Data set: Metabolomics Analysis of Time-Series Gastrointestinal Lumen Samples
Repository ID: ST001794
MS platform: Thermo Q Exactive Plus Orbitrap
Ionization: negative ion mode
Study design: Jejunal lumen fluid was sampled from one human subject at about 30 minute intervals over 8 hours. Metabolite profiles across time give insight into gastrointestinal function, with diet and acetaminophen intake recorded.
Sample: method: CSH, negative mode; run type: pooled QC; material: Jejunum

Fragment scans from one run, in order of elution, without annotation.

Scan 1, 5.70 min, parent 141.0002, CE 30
98.4851,100 99.1889,92 108.0057,96 137.1652,87

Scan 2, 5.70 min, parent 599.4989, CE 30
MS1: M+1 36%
86.0827,45 304.1994,100 304.2326,42 385.0316,49 582.9421,42

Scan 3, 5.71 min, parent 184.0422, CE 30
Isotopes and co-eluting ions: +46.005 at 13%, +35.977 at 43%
76.9684,4 166.0147,2 166.0313,12 184.0421,100

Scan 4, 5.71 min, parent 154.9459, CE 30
72.9916,3 152.9379,1 154.9458,100

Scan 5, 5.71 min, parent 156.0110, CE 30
78.9717,2 79.9794,2 92.0490,47 151.1962,1 156.0110,100

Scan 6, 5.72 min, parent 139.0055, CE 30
93.5832,4 96.9585,100 120.5604,3 135.9630,4 139.0057,28

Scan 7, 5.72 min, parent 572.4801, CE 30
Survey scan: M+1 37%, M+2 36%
149.8156,73 304.1967,86 321.6536,72 512.7837,100

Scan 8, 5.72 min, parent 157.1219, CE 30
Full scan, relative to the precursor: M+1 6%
75.0074,11 76.0249,2 96.9749,4 98.9381,18 113.0956,5 113.9247,64 157.1219,100

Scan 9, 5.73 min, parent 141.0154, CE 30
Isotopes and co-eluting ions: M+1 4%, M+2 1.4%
75.5257,97 81.0081,83 116.0290,95 130.5911,100 134.9349,91

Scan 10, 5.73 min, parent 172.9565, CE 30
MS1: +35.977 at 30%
154.9458,100 172.9565,20

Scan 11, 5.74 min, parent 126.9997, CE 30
71.6698,100 85.3832,100

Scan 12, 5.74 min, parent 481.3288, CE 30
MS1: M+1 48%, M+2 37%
82.7007,84 188.9006,100 256.6664,85 282.5193,85

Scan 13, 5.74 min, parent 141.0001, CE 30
70.5087,100 71.3727,83 76.2210,78

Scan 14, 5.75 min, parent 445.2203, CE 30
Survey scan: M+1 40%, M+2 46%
202.9523,23 313.2595,36 331.2667,100

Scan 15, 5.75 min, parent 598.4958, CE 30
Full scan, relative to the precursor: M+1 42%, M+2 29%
81.7689,70 155.7577,68 166.6369,67 166.9789,64 175.3728,62 176.2466,58 202.6374,66 284.0643,64 434.8053,100

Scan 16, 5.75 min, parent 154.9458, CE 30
72.9914,2 90.9627,1 154.9458,100

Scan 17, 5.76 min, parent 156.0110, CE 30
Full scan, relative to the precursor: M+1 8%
78.9717,1 79.9796,2 92.0490,47 156.0110,100

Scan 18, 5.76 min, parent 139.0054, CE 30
73.3629,4 94.4399,4 96.9585,100 110.3291,5 139.0056,30

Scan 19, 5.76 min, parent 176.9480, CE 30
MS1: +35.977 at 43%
94.9789,9 156.9416,100 158.9376,9 176.9484,17

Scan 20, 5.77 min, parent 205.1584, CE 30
71.9532,1 76.9063,1 174.9375,2 205.1585,100

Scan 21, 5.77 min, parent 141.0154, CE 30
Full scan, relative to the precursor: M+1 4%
86.8888,99 119.9168,100

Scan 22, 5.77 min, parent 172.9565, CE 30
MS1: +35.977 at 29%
76.9684,2 154.9458,100 172.9565,19

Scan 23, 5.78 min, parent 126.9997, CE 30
85.4614,95 108.7350,100 122.8515,89

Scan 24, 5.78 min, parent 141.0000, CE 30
98.7988,100

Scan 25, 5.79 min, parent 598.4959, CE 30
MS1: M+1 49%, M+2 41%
201.2022,100 229.1418,63 272.9885,72 312.3401,75

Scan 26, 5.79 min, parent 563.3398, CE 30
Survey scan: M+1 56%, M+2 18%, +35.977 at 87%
493.2617,100 563.3400,3

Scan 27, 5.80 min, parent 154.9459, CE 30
72.9915,3 77.9815,1 154.9458,100

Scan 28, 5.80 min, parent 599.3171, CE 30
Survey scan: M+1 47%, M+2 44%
75.8932,12 158.1797,12 334.8567,11 370.7338,10 493.2595,100 597.3619,12

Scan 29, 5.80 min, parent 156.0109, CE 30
79.9792,2 92.0490,47 156.0109,100

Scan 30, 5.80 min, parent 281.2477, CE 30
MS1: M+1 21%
170.1094,1 281.2477,100
